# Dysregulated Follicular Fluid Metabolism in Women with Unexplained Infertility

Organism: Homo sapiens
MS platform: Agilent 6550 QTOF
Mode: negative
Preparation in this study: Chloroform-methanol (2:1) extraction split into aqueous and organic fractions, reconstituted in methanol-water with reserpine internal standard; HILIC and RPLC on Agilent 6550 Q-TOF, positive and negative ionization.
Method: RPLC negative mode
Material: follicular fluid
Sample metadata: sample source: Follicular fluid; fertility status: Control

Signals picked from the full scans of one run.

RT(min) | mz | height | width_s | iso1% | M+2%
12.70 | 508.8834 | 2.7e3 | 288 | - | -
12.70 | 576.8051 | 2.2e3 | 269 | - | -
12.70 | 506.8855 | 2.2e3 | 254 | - | -
12.70 | 989.0216 | 2.2e3 | 88 | - | -
12.70 | 112.9842 | 2.1e3 | 55 | - | -
12.70 | 895.5980 | 2.0e3 | 57 | - | -
12.70 | 738.5350 | 1.8e3 | 52 | - | -
12.75 | 725.0146 | 3.8e3 | 304 | - | -
12.75 | 723.0136 | 3.8e3 | 304 | - | -
12.75 | 739.0140 | 3.7e3 | 304 | - | -
12.75 | 755.0148 | 3.7e3 | 299 | - | -
12.75 | 743.0151 | 3.7e3 | 293 | - | -
12.75 | 741.0159 | 3.5e3 | 299 | - | -
12.75 | 777.0173 | 3.5e3 | 295 | - | -
12.75 | 851.0198 | 3.4e3 | 293 | - | -
12.75 | 789.0167 | 3.4e3 | 273 | - | -
12.75 | 849.0198 | 3.2e3 | 297 | - | -
12.75 | 931.0254 | 2.4e3 | 299 | - | -
12.75 | 981.0256 | 2.2e3 | 136 | - | -
12.81 | 609.0098 | 4.1e3 | 299 | - | -
12.81 | 677.0122 | 4.0e3 | 312 | - | -
12.81 | 717.0137 | 3.9e3 | 295 | - | -
12.81 | 653.0111 | 3.9e3 | 297 | - | -
12.81 | 751.0154 | 3.9e3 | 297 | - | -
12.81 | 685.0134 | 3.8e3 | 301 | - | -
12.81 | 703.0138 | 3.8e3 | 299 | - | -
12.81 | 771.0164 | 3.6e3 | 299 | - | -
12.81 | 222.9982 | 3.5e3 | 24 | - | -
12.81 | 757.0158 | 3.5e3 | 310 | - | -
12.81 | 783.0183 | 3.4e3 | 293 | - | -
12.81 | 785.0181 | 3.4e3 | 304 | - | -
12.81 | 801.0177 | 3.4e3 | 293 | - | -
12.81 | 544.8417 | 3.4e3 | 274 | - | -
12.81 | 795.0137 | 3.3e3 | 308 | - | -
12.81 | 781.0140 | 3.2e3 | 301 | - | -
12.81 | 198.9952 | 3.1e3 | 73 | - | -
12.81 | 863.6647 | 3.1e3 | 85 | 61 | -
12.81 | 869.0202 | 2.9e3 | 308 | - | -
12.81 | 871.0219 | 2.9e3 | 299 | - | -
12.81 | 901.0226 | 2.9e3 | 299 | - | -
12.81 | 909.0241 | 2.8e3 | 299 | - | -
12.81 | 921.0250 | 2.7e3 | 297 | - | -
12.81 | 941.0257 | 2.7e3 | 298 | - | -
12.81 | 965.0267 | 2.6e3 | 299 | - | -
12.81 | 949.0263 | 2.5e3 | 289 | - | -
12.81 | 961.0267 | 2.5e3 | 301 | - | -
12.81 | 977.0271 | 2.3e3 | 286 | - | -
12.81 | 191.0147 | 2.3e3 | 267 | - | -
12.81 | 894.6028 | 1.6e3 | 43 | - | -
12.88 | 699.0124 | 4.0e3 | 301 | - | -
12.88 | 715.0150 | 3.9e3 | 299 | - | -
12.88 | 745.0121 | 3.8e3 | 198 | - | -
12.88 | 747.0163 | 3.7e3 | 295 | - | -
12.88 | 691.0136 | 3.7e3 | 299 | - | -
12.88 | 797.0192 | 3.5e3 | 295 | - | -
12.88 | 811.0186 | 3.4e3 | 295 | - | -
12.88 | 831.0177 | 3.1e3 | 308 | - | -
12.88 | 817.0203 | 3.0e3 | 294 | - | -
12.88 | 963.5557 | 3.0e3 | 71 | 52 | -
12.88 | 863.0202 | 2.9e3 | 299 | - | -
12.88 | 917.0253 | 2.8e3 | 304 | - | -
12.88 | 929.0250 | 2.6e3 | 301 | - | -
12.88 | 895.0203 | 2.6e3 | 301 | - | -
12.88 | 899.0239 | 2.6e3 | 308 | - | -
12.88 | 540.8462 | 2.5e3 | 290 | - | -
12.88 | 185.0013 | 1.6e3 | 43 | - | -
12.94 | 651.0119 | 4.1e3 | 297 | - | -
12.94 | 907.0235 | 2.8e3 | 289 | - | -
12.94 | 881.0215 | 2.7e3 | 290 | - | -
12.94 | 911.6173 | 2.5e3 | 66 | - | -
12.94 | 968.5733 | 2.1e3 | 53 | - | -
12.99 | 800.6691 | 2.7e3 | 90 | - | -
12.99 | 945.0227 | 2.5e3 | 304 | - | -
12.99 | 999.0287 | 2.2e3 | 293 | - | -
12.99 | 987.0283 | 2.2e3 | 295 | - | -
13.05 | 679.0117 | 4.1e3 | 295 | - | -
13.05 | 673.0114 | 4.1e3 | 304 | - | -
13.05 | 675.0117 | 4.0e3 | 299 | - | -
13.05 | 733.0158 | 3.8e3 | 295 | - | -
13.05 | 815.0196 | 3.3e3 | 297 | - | -
13.05 | 839.0189 | 3.3e3 | 271 | - | -
13.05 | 666.0478 | 3.0e3 | 197 | - | -
13.05 | 855.0211 | 2.9e3 | 289 | - | -
13.05 | 831.0214 | 2.7e3 | 30 | - | -
13.05 | 193.0853 | 2.5e3 | 308 | - | -
13.05 | 206.9964 | 2.5e3 | 24 | - | -
13.09 | 997.0290 | 2.4e3 | 255 | - | -
13.09 | 183.0043 | 1.8e3 | 34 | - | -
13.14 | 721.0143 | 3.5e3 | 299 | - | -
13.14 | 875.0221 | 3.0e3 | 295 | - | -
13.14 | 905.0233 | 2.8e3 | 297 | - | -
13.21 | 966.5703 | 2.9e3 | 65 | - | -
13.21 | 850.4896 | 2.2e3 | 189 | - | -
13.21 | 969.5715 | 2.1e3 | 44 | - | -
13.26 | 709.0144 | 3.7e3 | 304 | - | -
13.26 | 805.0186 | 3.2e3 | 299 | - | -
13.26 | 887.0221 | 2.9e3 | 286 | - | -
13.31 | 719.0128 | 3.9e3 | 299 | - | -
13.31 | 823.0195 | 3.2e3 | 304 | - | -
13.31 | 867.0217 | 3.0e3 | 299 | - | -
